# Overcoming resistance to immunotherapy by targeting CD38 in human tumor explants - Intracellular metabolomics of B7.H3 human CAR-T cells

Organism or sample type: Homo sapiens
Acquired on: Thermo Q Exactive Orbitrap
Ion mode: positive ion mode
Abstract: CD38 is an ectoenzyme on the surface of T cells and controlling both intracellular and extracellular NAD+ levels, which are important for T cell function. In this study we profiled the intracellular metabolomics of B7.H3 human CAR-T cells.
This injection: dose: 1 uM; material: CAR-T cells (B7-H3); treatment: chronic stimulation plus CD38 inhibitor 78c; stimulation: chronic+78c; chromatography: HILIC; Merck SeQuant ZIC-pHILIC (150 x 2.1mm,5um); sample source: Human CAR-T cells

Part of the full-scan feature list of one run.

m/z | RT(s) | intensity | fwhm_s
236.114 | 71 | 1.1e6 | 5
202.109 | 71 | 1.1e6 | 5
176.093 | 71 | 1.1e6 | 5
192.125 | 71 | 1.1e6 | 5
222.135 | 71 | 1.1e6 | 6
142.061 | 71 | 1.0e6 | 5
156.113 | 71 | 1.0e6 | 5
204.125 | 71 | 1.0e6 | 5
141.066 | 71 | 1.0e6 | 5
178.098 | 71 | 1.0e6 | 5
150.066 | 71 | 9.9e5 | 5
123.055 | 71 | 9.9e5 | 5
217.120 | 71 | 9.8e5 | 5
189.114 | 71 | 9.8e5 | 5
218.104 | 71 | 9.5e5 | 5
140.118 | 71 | 9.5e5 | 7
134.071 | 71 | 9.5e5 | 5
238.130 | 71 | 9.2e5 | 10
161.082 | 71 | 9.1e5 | 5
250.130 | 71 | 9.0e5 | 6
185.103 | 71 | 8.9e5 | 6
196.108 | 71 | 8.8e5 | 5
141.102 | 71 | 8.7e5 | 5
109.076 | 71 | 8.7e5 | 5
177.077 | 71 | 8.6e5 | 5
180.088 | 71 | 8.5e5 | 5
247.130 | 71 | 8.5e5 | 6
143.082 | 71 | 8.4e5 | 5
182.129 | 71 | 8.2e5 | 6
199.119 | 71 | 8.2e5 | 8
152.118 | 71 | 8.2e5 | 5
144.077 | 71 | 7.9e5 | 5
216.124 | 71 | 7.8e5 | 5
246.135 | 71 | 7.7e5 | 5
108.056 | 71 | 7.7e5 | 5
196.119 | 71 | 7.7e5 | 5
130.098 | 71 | 7.7e5 | 5
155.082 | 71 | 7.6e5 | 5
192.088 | 71 | 7.6e5 | 5
129.066 | 71 | 7.6e5 | 5
222.099 | 71 | 7.6e5 | 5
221.104 | 71 | 7.6e5 | 5
259.130 | 71 | 7.4e5 | 8
219.124 | 71 | 7.2e5 | 6
125.107 | 71 | 7.2e5 | 5
135.067 | 71 | 7.2e5 | 5
123.092 | 71 | 7.2e5 | 5
180.077 | 71 | 7.2e5 | 5
233.115 | 71 | 7.1e5 | 8
162.103 | 71 | 6.9e5 | 5
225.135 | 71 | 6.9e5 | 11
248.114 | 71 | 6.6e5 | 6
207.088 | 71 | 6.6e5 | 5
210.099 | 71 | 6.5e5 | 10
182.104 | 71 | 6.5e5 | 6
198.124 | 71 | 6.5e5 | 5
154.061 | 71 | 6.5e5 | 5
127.050 | 71 | 6.4e5 | 5
235.130 | 71 | 6.3e5 | 10
121.076 | 71 | 6.0e5 | 5
245.115 | 71 | 6.0e5 | 7
157.097 | 71 | 5.8e5 | 5
235.119 | 71 | 5.8e5 | 10
194.093 | 71 | 5.8e5 | 5
186.088 | 71 | 5.8e5 | 8
116.082 | 71 | 5.7e5 | 5
191.129 | 71 | 5.6e5 | 8
181.072 | 71 | 5.6e5 | 5
113.082 | 71 | 5.5e5 | 5
169.072 | 71 | 5.5e5 | 5
170.129 | 71 | 5.4e5 | 5
204.088 | 71 | 5.4e5 | 5
234.099 | 71 | 5.4e5 | 5
139.062 | 71 | 5.3e5 | 5
198.088 | 71 | 5.3e5 | 10
186.124 | 71 | 5.3e5 | 6
187.098 | 71 | 5.3e5 | 5
221.115 | 71 | 5.2e5 | 13
219.099 | 71 | 5.2e5 | 10
252.109 | 71 | 5.2e5 | 10
173.082 | 71 | 5.1e5 | 5
152.093 | 71 | 5.0e5 | 5
244.119 | 71 | 5.0e5 | 5
206.140 | 71 | 5.0e5 | 7
166.109 | 71 | 4.9e5 | 6
113.107 | 71 | 4.9e5 | 5
229.120 | 71 | 4.8e5 | 6
192.113 | 71 | 4.7e5 | 7
128.118 | 71 | 4.7e5 | 7
120.056 | 71 | 4.7e5 | 5
231.135 | 71 | 4.6e5 | 8
172.072 | 71 | 4.6e5 | 5
153.066 | 71 | 4.5e5 | 6
176.082 | 71 | 4.5e5 | 5
203.093 | 71 | 4.5e5 | 5
217.109 | 71 | 4.3e5 | 5
208.108 | 71 | 4.2e5 | 5
166.061 | 71 | 4.2e5 | 5
180.124 | 71 | 4.2e5 | 10
243.135 | 71 | 4.1e5 | 7
230.104 | 71 | 4.1e5 | 6
212.103 | 71 | 4.1e5 | 8
101.107 | 71 | 3.9e5 | 8
114.103 | 71 | 3.8e5 | 10
205.120 | 71 | 3.8e5 | 7
159.113 | 71 | 3.7e5 | 5
169.097 | 71 | 3.7e5 | 5
115.050 | 71 | 3.7e5 | 5
194.129 | 71 | 3.6e5 | 7
190.098 | 71 | 3.6e5 | 5
115.123 | 71 | 3.6e5 | 5
107.060 | 71 | 3.5e5 | 5
139.050 | 71 | 3.5e5 | 5
214.109 | 71 | 3.5e5 | 5
189.077 | 71 | 3.5e5 | 7
168.088 | 71 | 3.4e5 | 7
127.098 | 71 | 3.4e5 | 4
271.130 | 71 | 3.4e5 | 8
245.151 | 71 | 3.4e5 | 6
162.066 | 71 | 3.4e5 | 6
249.135 | 71 | 3.3e5 | 6
150.078 | 71 | 3.3e5 | 5
239.149 | 71 | 3.3e5 | 5
228.124 | 71 | 3.3e5 | 5
203.129 | 71 | 3.2e5 | 7
135.055 | 71 | 3.2e5 | 8
201.114 | 71 | 3.2e5 | 7
160.087 | 71 | 3.2e5 | 8
258.135 | 71 | 3.1e5 | 7
111.067 | 71 | 3.1e5 | 5
257.115 | 71 | 3.1e5 | 8
146.071 | 71 | 2.9e5 | 13
200.093 | 71 | 2.8e5 | 5
127.062 | 71 | 2.7e5 | 5
162.078 | 71 | 2.6e5 | 6
114.055 | 71 | 2.6e5 | 5
174.078 | 71 | 2.6e5 | 6
215.104 | 71 | 2.6e5 | 7
185.092 | 71 | 2.6e5 | 6
241.120 | 71 | 2.6e5 | 7
216.088 | 71 | 2.5e5 | 6
301.141 | 71 | 2.4e5 | 7
103.087 | 72 | 6.2e5 | 8
103.087 | 77 | 9.4e5 | 4
87.092 | 78 | 2.9e5 | 6
103.087 | 88 | 1.6e6 | 5
128.118 | 88 | 6.0e5 | 7
87.092 | 88 | 5.7e5 | 5
153.114 | 88 | 5.1e5 | 5
904.591 | 95 | 2.2e6 | 12
906.604 | 95 | 1.3e6 | 12
749.531 | 95 | 1.2e6 | 15
627.535 | 95 | 1.0e6 | 13
902.576 | 95 | 7.5e5 | 13
838.560 | 95 | 7.3e5 | 12
836.546 | 95 | 5.9e5 | 12
814.561 | 95 | 5.8e5 | 12
812.546 | 95 | 5.3e5 | 14
629.551 | 95 | 4.7e5 | 12
934.640 | 95 | 4.1e5 | 9
885.547 | 95 | 3.1e5 | 6
930.607 | 95 | 2.6e5 | 10
575.504 | 95 | 2.6e5 | 5
889.577 | 95 | 2.5e5 | 9
774.544 | 96 | 1.1e6 | 17
638.337 | 96 | 7.8e5 | 10
680.480 | 96 | 6.9e5 | 13
880.589 | 96 | 5.9e5 | 13
788.547 | 96 | 4.3e5 | 13
621.310 | 96 | 3.2e5 | 10
928.592 | 96 | 2.5e5 | 6
637.305 | 97 | 8.9e5 | 9
776.232 | 97 | 7.7e5 | 12
663.455 | 97 | 7.0e5 | 12
862.630 | 97 | 4.4e5 | 14
887.564 | 97 | 4.2e5 | 12
704.521 | 97 | 3.8e5 | 16
742.538 | 97 | 3.7e5 | 13
746.569 | 98 | 2.2e6 | 15
744.554 | 98 | 1.7e6 | 16
780.553 | 98 | 1.6e6 | 14
764.558 | 98 | 1.3e6 | 13
766.537 | 98 | 1.2e6 | 14
816.588 | 98 | 1.1e6 | 14
742.574 | 98 | 1.0e6 | 14
702.213 | 98 | 9.8e5 | 12
730.538 | 98 | 9.7e5 | 14
722.512 | 98 | 9.1e5 | 15
554.176 | 98 | 8.7e5 | 12
692.558 | 98 | 8.3e5 | 17
780.589 | 98 | 7.7e5 | 14
800.615 | 98 | 7.5e5 | 16
463.131 | 98 | 6.6e5 | 12
730.574 | 98 | 5.8e5 | 17
738.543 | 98 | 5.7e5 | 12
718.538 | 98 | 5.5e5 | 17
84.507 | 98 | 5.5e5 | 16
87.398 | 98 | 5.4e5 | 14
778.231 | 98 | 5.1e5 | 10
856.583 | 98 | 5.0e5 | 14
779.577 | 98 | 4.8e5 | 15
603.535 | 98 | 4.8e5 | 12
628.538 | 98 | 4.8e5 | 15
903.578 | 98 | 4.5e5 | 16
798.599 | 98 | 4.4e5 | 16
720.552 | 98 | 4.4e5 | 16
538.520 | 98 | 4.3e5 | 20
716.523 | 98 | 4.3e5 | 13
740.558 | 98 | 4.2e5 | 18
504.322 | 98 | 4.1e5 | 16
854.569 | 98 | 3.5e5 | 17
839.563 | 98 | 3.5e5 | 10
625.519 | 98 | 3.5e5 | 13
445.120 | 98 | 3.4e5 | 13
638.571 | 98 | 3.3e5 | 9
149.045 | 98 | 3.2e5 | 10
764.520 | 98 | 2.9e5 | 14
662.571 | 98 | 2.9e5 | 10
89.841 | 98 | 2.8e5 | 10
924.270 | 98 | 2.8e5 | 12
87.510 | 98 | 2.6e5 | 10
531.275 | 98 | 2.5e5 | 7
878.574 | 98 | 2.5e5 | 10
756.588 | 98 | 2.5e5 | 14
604.407 | 98 | 2.5e5 | 9
589.401 | 98 | 2.5e5 | 9
612.187 | 98 | 2.4e5 | 8
772.620 | 99 | 2.4e6 | 14
97.076 | 99 | 2.4e6 | 5
154.098 | 99 | 2.4e6 | 5
179.093 | 99 | 2.1e6 | 5
155.093 | 99 | 1.9e6 | 8
181.109 | 99 | 1.7e6 | 6
169.109 | 99 | 1.6e6 | 8
193.109 | 99 | 1.6e6 | 6
175.098 | 99 | 1.6e6 | 7
123.067 | 99 | 1.5e6 | 7
170.093 | 99 | 1.5e6 | 5
145.097 | 99 | 1.5e6 | 9
152.082 | 99 | 1.5e6 | 5
774.599 | 99 | 1.4e6 | 15
156.077 | 99 | 1.4e6 | 6
167.093 | 99 | 1.4e6 | 8
138.103 | 99 | 1.4e6 | 6
220.119 | 99 | 1.4e6 | 7
113.071 | 99 | 1.3e6 | 5
149.082 | 99 | 1.3e6 | 5
208.119 | 99 | 1.3e6 | 9
139.098 | 99 | 1.3e6 | 7
223.064 | 99 | 1.2e6 | 14
168.113 | 99 | 1.2e6 | 7
165.077 | 99 | 1.2e6 | 8
194.104 | 99 | 1.2e6 | 6
126.103 | 99 | 1.2e6 | 7
128.082 | 99 | 1.2e6 | 8
144.113 | 99 | 1.1e6 | 6
206.104 | 99 | 1.1e6 | 5
127.087 | 99 | 1.1e6 | 5
197.104 | 99 | 1.1e6 | 13
150.103 | 99 | 1.1e6 | 9
165.114 | 99 | 1.0e6 | 5
141.077 | 99 | 1.0e6 | 16
217.120 | 99 | 1.0e6 | 7
756.552 | 99 | 1.0e6 | 15
690.541 | 99 | 9.6e5 | 15
178.109 | 99 | 9.5e5 | 7
164.082 | 99 | 9.3e5 | 6
205.109 | 99 | 9.3e5 | 7
142.098 | 99 | 9.1e5 | 8
153.077 | 99 | 9.1e5 | 8
191.093 | 99 | 8.7e5 | 6
164.093 | 99 | 8.7e5 | 6
142.061 | 99 | 8.4e5 | 7
176.093 | 99 | 8.0e5 | 7
177.114 | 99 | 7.9e5 | 15
161.082 | 99 | 7.0e5 | 7
182.093 | 99 | 7.0e5 | 7
183.088 | 99 | 6.8e5 | 14
190.072 | 99 | 5.7e5 | 10
811.666 | 99 | 5.6e5 | 20
143.082 | 99 | 5.5e5 | 6
840.645 | 99 | 5.3e5 | 13
702.564 | 99 | 5.1e5 | 16
850.250 | 99 | 5.1e5 | 13
830.568 | 99 | 4.8e5 | 14
415.341 | 99 | 4.8e5 | 10
851.252 | 99 | 4.7e5 | 10
858.600 | 99 | 4.3e5 | 15
480.157 | 99 | 4.2e5 | 13
712.527 | 99 | 3.8e5 | 13
89.842 | 99 | 3.6e5 | 14
424.364 | 99 | 3.4e5 | 15
824.614 | 99 | 3.3e5 | 13
678.478 | 99 | 3.2e5 | 9
813.684 | 100 | 1.8e6 | 23
768.552 | 100 | 1.7e6 | 16
371.101 | 100 | 1.5e6 | 10
772.584 | 100 | 1.5e6 | 16
838.629 | 100 | 1.4e6 | 14
389.112 | 100 | 1.2e6 | 14
706.538 | 100 | 1.1e6 | 15
675.543 | 100 | 8.5e5 | 12
450.379 | 100 | 8.5e5 | 13
84.509 | 100 | 8.1e5 | 14
860.615 | 100 | 8.0e5 | 14
87.400 | 100 | 7.8e5 | 16
184.073 | 100 | 7.2e5 | 17
775.547 | 100 | 6.6e5 | 16
796.583 | 100 | 5.8e5 | 17
702.540 | 100 | 5.8e5 | 20
777.232 | 100 | 5.4e5 | 12
822.599 | 100 | 5.2e5 | 17
794.569 | 100 | 5.1e5 | 21
689.558 | 100 | 4.3e5 | 20
824.650 | 100 | 4.1e5 | 8
804.553 | 100 | 3.7e5 | 17
87.511 | 100 | 3.7e5 | 12
84.620 | 100 | 3.6e5 | 14
754.536 | 100 | 3.6e5 | 13
380.337 | 100 | 3.5e5 | 10
729.591 | 100 | 3.5e5 | 18
84.285 | 100 | 3.4e5 | 14
634.453 | 100 | 3.4e5 | 9
610.184 | 100 | 3.4e5 | 13
388.314 | 100 | 3.3e5 | 15
842.661 | 100 | 3.2e5 | 16
90.066 | 100 | 3.2e5 | 13
536.167 | 100 | 3.0e5 | 8
644.561 | 100 | 3.0e5 | 19
331.284 | 100 | 2.9e5 | 14
78.174 | 100 | 2.8e5 | 12
416.268 | 100 | 2.8e5 | 8
86.952 | 100 | 2.8e5 | 8
81.394 | 100 | 2.8e5 | 13
546.401 | 100 | 2.7e5 | 10
864.646 | 100 | 2.7e5 | 8
804.590 | 100 | 2.5e5 | 8
88.289 | 100 | 2.4e5 | 10
422.348 | 102 | 1.6e6 | 15
297.082 | 102 | 1.2e6 | 14
714.605 | 102 | 1.1e6 | 10
763.594 | 102 | 5.4e5 | 17
313.274 | 102 | 5.3e5 | 14
743.578 | 102 | 5.2e5 | 16
460.294 | 102 | 4.7e5 | 15
728.558 | 102 | 4.5e5 | 16
706.573 | 102 | 2.7e5 | 9
925.271 | 102 | 2.6e5 | 12
399.251 | 103 | 1.2e6 | 13
452.284 | 103 | 5.8e5 | 15
390.321 | 103 | 4.7e5 | 10
455.335 | 103 | 3.6e5 | 16
693.562 | 103 | 3.4e5 | 16
464.131 | 103 | 2.6e5 | 10
336.311 | 103 | 2.5e5 | 9
460.269 | 104 | 2.4e6 | 15
701.559 | 104 | 1.5e6 | 16
387.310 | 104 | 1.4e6 | 13
686.573 | 104 | 1.4e6 | 10
427.303 | 104 | 9.8e5 | 15
457.239 | 104 | 8.1e5 | 16
720.584 | 104 | 8.0e5 | 15
770.502 | 104 | 7.7e5 | 12
345.264 | 104 | 7.3e5 | 13
405.321 | 104 | 6.7e5 | 15
355.284 | 104 | 6.0e5 | 13
798.533 | 104 | 4.7e5 | 14
502.280 | 104 | 4.0e5 | 16
468.390 | 104 | 4.0e5 | 14
590.427 | 104 | 3.6e5 | 7
713.608 | 104 | 3.5e5 | 5
684.202 | 104 | 3.1e5 | 13
480.315 | 104 | 2.9e5 | 9
488.301 | 104 | 2.8e5 | 13
433.352 | 104 | 2.8e5 | 9
676.547 | 104 | 2.8e5 | 9
812.674 | 104 | 2.7e5 | 20
731.577 | 104 | 2.6e5 | 14
820.584 | 104 | 2.6e5 | 13
401.342 | 104 | 2.5e5 | 14
458.234 | 105 | 2.1e6 | 15
305.175 | 105 | 1.1e6 | 13
535.216 | 105 | 9.5e5 | 15
343.154 | 105 | 8.5e5 | 14
295.117 | 105 | 8.4e5 | 15
404.219 | 105 | 6.5e5 | 16
367.246 | 105 | 6.2e5 | 13
133.065 | 105 | 3.4e5 | 12
335.220 | 105 | 2.7e5 | 16
297.242 | 105 | 2.5e5 | 16
785.652 | 105 | 2.4e5 | 23
327.253 | 106 | 2.1e6 | 13
441.208 | 106 | 1.9e6 | 15
352.160 | 106 | 1.5e6 | 12
329.005 | 106 | 1.5e6 | 13
327.008 | 106 | 1.4e6 | 13
473.265 | 106 | 1.1e6 | 14
397.201 | 106 | 1.1e6 | 17
362.290 | 106 | 1.0e6 | 13
107.086 | 106 | 6.9e5 | 17
